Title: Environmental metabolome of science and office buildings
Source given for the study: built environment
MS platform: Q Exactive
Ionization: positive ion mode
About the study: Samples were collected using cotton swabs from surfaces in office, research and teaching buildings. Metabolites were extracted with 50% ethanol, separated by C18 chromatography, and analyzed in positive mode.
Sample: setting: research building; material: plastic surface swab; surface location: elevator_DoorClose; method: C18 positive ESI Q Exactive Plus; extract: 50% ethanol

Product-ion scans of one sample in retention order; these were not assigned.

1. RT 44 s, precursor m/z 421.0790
275.0211:100 293.0315:100 218.9950:63 257.0105:35 213.0211:17 237.0058:17 346.0341:16 235.9979:15 292.0235:14 245.0110:14 175.0049:13 302.0446:11 402.0604:10 218.0225:10 294.0335:9 217.9877:8 276.0253:8 231.0309:8 316.0474:8 347.0398:8 262.0136:7 146.9740:6 164.9841:6 156.9947:5 205.9870:5 188.9841:5 200.0135:5 244.0023:5

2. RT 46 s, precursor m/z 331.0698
203.0226:100 221.0331:60 331.0698:41 149.0596:29 185.0119:20 269.1328:7 235.9971:5 226.0385:5 207.0446:4 204.0261:4 217.9869:3 159.0328:3 125.0960:3 222.0357:3 89.0597:2 101.0597:2 308.8989:2 313.1247:2 286.1286:2 105.0336:2 70.0652:2 143.1062:1 209.1180:1 72.0805:1 56.9651:1

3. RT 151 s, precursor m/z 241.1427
241.1411:100 223.1327:27 111.0804:27 99.0441:26 205.1222:12 195.1224:10 181.0853:9 95.0855:8 97.0648:8 199.9969:8 200.2004:7 95.0491:7 181.1223:7 177.9797:7 107.0856:7 71.0492:6 123.0804:6 127.0750:6 177.0904:6 218.0077:6 109.0648:6 163.1119:6 135.0803:6 101.0596:5 125.0595:5 85.0647:5 93.0700:5 81.0700:5

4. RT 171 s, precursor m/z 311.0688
247.0261:100 270.0420:23 229.0151:8 248.0289:7 265.0366:6 211.0045:2 293.1362:2 288.0284:2 271.0453:2 89.0596:2 99.0439:2 123.0804:2 189.1271:2 275.2001:1 125.0960:1 71.0492:1 127.1115:1

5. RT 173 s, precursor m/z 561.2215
387.1322:100 231.0538:61 249.0643:33 388.1356:9 213.0426:8 254.0697:5 232.0569:2 272.0799:1 250.0677:1

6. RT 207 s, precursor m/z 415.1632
245.0693:100 263.0799:70 415.1628:62 227.0585:24 268.0853:13 246.0728:7 286.0959:6 264.0835:5 89.0595:2 209.0471:2 250.0752:1 228.0615:1 269.0888:1 397.1523:1 189.0428:1

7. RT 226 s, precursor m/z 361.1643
181.0858:100 189.0909:77 167.0702:74 361.1617:63 285.1115:31 163.0752:25 181.0499:24 317.1383:23 315.1223:19 161.0595:19 151.0753:19 257.1169:18 157.0647:16 121.0648:15 225.0910:14 188.1281:14 326.2328:14 107.0491:14 137.0598:14 99.0441:14 251.2002:13 207.1012:13 343.1512:12 76.0393:12 95.0855:12 93.0699:12 253.0858:12 165.0908:12

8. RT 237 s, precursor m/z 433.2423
89.0597:100 181.0494:97 125.0960:92 107.0855:84 147.1168:80 111.0804:74 253.1794:73 235.1688:72 275.1253:69 99.0439:66 227.1273:65 415.2063:53 167.0702:53 170.1177:53 153.1271:52 109.1012:49 217.1586:46 95.0492:46 189.1636:44 111.0440:44 101.0597:44 93.0698:43 71.0491:43 398.1806:42 133.0861:42 213.1105:39 95.0856:39 318.1314:37

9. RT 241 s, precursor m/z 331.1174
331.1136:100 101.0596:50 111.0439:48 129.0545:43 147.0650:22 83.0490:14 185.0807:14 149.0596:13 315.0860:12 203.0909:12 137.0596:11 299.0907:11 55.0545:10 271.0961:10 211.0750:10 185.1168:8 183.0806:7 167.0704:7 313.1067:6 177.0546:6 239.0695:6 243.1017:6 125.0961:6 284.0677:6 253.0854:6 316.0907:5 238.0625:5 303.1215:5

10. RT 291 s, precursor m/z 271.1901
271.1882:100 101.0597:98 69.0699:88 147.0650:56 129.0545:55 83.0855:46 111.0440:39 253.1795:32 55.0545:19 95.0854:16 57.0702:16 211.0753:15 81.0698:14 97.1011:13 235.1693:12 83.0490:12 217.1946:12 183.0802:11 133.1010:11 125.1323:10 109.1012:10 235.2053:9 165.0696:9 135.1168:9 67.0543:9 197.0806:8 111.1166:8 123.1167:7

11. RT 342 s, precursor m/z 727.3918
401.1844:100 383.1735:88 424.2003:57 203.0226:42 727.3930:33 221.0331:26 384.1764:11 402.1876:11 226.0384:10 273.1366:8 425.2043:8 227.1270:6 185.0116:6 89.0597:5 125.0960:5 107.0855:4 140.0682:4 291.1481:4 87.0440:4 189.1119:3 59.0494:3 244.0488:3 133.1011:3 99.0440:3 133.0860:3 109.0646:3 95.0856:3 123.0804:3

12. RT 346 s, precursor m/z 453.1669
453.1639:100 95.0856:4 435.3293:4 107.0854:4 81.0699:4 121.1009:3 269.2675:3 109.1013:3 119.0854:3 99.0439:3 93.0697:3 227.1273:3 133.1011:3 135.1167:3 97.1012:2 125.0958:2 83.0855:2 163.1110:2 145.1009:2 135.0799:2 123.0798:2 101.0593:2 189.1112:2 89.0593:2 109.0645:2 268.2622:2 95.0487:2 149.0951:2

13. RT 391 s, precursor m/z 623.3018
623.3013:100 107.0855:3 435.3263:3 95.0855:2 125.0959:2 109.1010:2 137.1322:2 227.1263:2 605.4283:2 81.0699:2 155.1429:2 83.0857:2 184.0731:2 135.1171:2 93.0701:2 97.1011:2 119.0855:1 69.0701:1 105.0701:1 189.1126:1 145.1015:1 121.1014:1 123.0805:1 89.0598:1 173.0965:1 133.1015:1 111.0810:1 151.1122:1

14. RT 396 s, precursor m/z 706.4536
107.0855:100 465.2995:91 125.0961:90 483.3102:82 95.0855:73 189.1119:73 109.1011:70 89.0597:68 227.1259:67 97.1012:61 83.0854:58 81.0699:58 121.1012:56 93.0699:54 447.2881:53 149.0961:52 257.1540:47 149.1322:44 653.4033:43 163.1111:42 139.0754:41 187.1119:39 119.0855:39 135.0805:36 123.1167:36 159.1161:36 437.3036:36 133.0861:35

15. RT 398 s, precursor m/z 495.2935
184.0732:100 81.0698:96 95.0854:89 227.1997:83 101.0598:77 104.1070:74 57.0700:72 83.0855:71 93.0699:69 107.0853:68 89.0594:65 67.0543:62 109.1012:61 199.1679:60 99.0440:58 121.1010:56 125.0958:56 71.0855:51 97.1011:50 203.0913:49 55.0545:48 185.0806:48 97.0646:46 129.0547:44 83.0491:43 69.0699:42 111.0440:41 99.0805:41

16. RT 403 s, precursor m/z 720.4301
720.4345:100 125.0961:97 107.0856:96 89.0596:86 227.1272:84 109.1011:83 189.1120:79 95.0854:77 97.1011:66 139.0754:62 81.0699:58 121.1010:57 83.0855:55 93.0700:50 71.0856:49 184.0730:43 289.1796:41 133.0859:40 153.0909:39 191.1064:37 361.1782:37 135.0803:37 67.0544:36 69.0701:35 87.0440:35 123.0803:35 111.0803:34 201.0910:34

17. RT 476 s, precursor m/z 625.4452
437.3409:100 625.4505:90 419.3305:50 229.1584:46 95.0854:40 137.1324:40 155.1428:33 201.1118:30 215.1429:29 545.4028:27 109.1011:27 241.1584:25 199.1479:24 81.0698:23 107.0854:21 83.0854:19 121.1010:18 438.3450:17 607.4373:17 127.1114:16 71.0856:16 89.0596:15 123.1166:14 173.1318:14 283.2049:13 121.0646:13 69.0698:13 57.0701:12

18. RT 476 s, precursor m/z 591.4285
411.3618:100 412.3653:16 81.0686:10 427.3047:6 185.0808:6 429.3717:6 428.3086:5 95.0841:3 111.0425:2 299.2579:2 109.0996:2 107.0476:2 399.2361:2 157.1012:2 129.0529:2 203.0911:2 101.0582:2 97.0997:2 71.0844:1 393.3519:1 57.0692:1 69.0688:1 85.0270:1 107.0839:1 83.0842:1 135.1168:1 85.0999:1 93.0684:1

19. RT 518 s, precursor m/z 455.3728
97.1012:100 125.0961:81 57.0702:70 83.0855:65 71.0856:58 95.0855:58 55.0546:56 81.0699:51 85.1012:43 107.0855:36 109.1012:35 69.0700:28 67.0543:28 79.0543:27 199.1328:23 239.2369:23 59.0494:21 143.1068:20 123.1168:18 251.0547:16 269.0647:12 71.0492:11 313.2745:11 87.0440:9 151.0752:8 111.1167:8 137.1325:8 83.0492:7

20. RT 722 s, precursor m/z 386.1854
358.1912:100 359.1942:15 386.1843:12 90.9766:5

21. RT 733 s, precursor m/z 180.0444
116.9718:100 139.9878:83 56.9650:77 97.9913:47 116.0018:24 111.9682:19 113.9636:18 139.0178:9 131.9741:8 129.9789:7 157.9735:7 98.9610:7 139.9642:5 148.9617:5 154.9899:4 147.0437:4 72.9371:3 152.9946:3 156.9751:3 171.9777:3 70.9418:3 134.0125:3 155.9744:3 84.9596:2 57.9349:2 161.0599:2 119.0488:1 140.0679:1
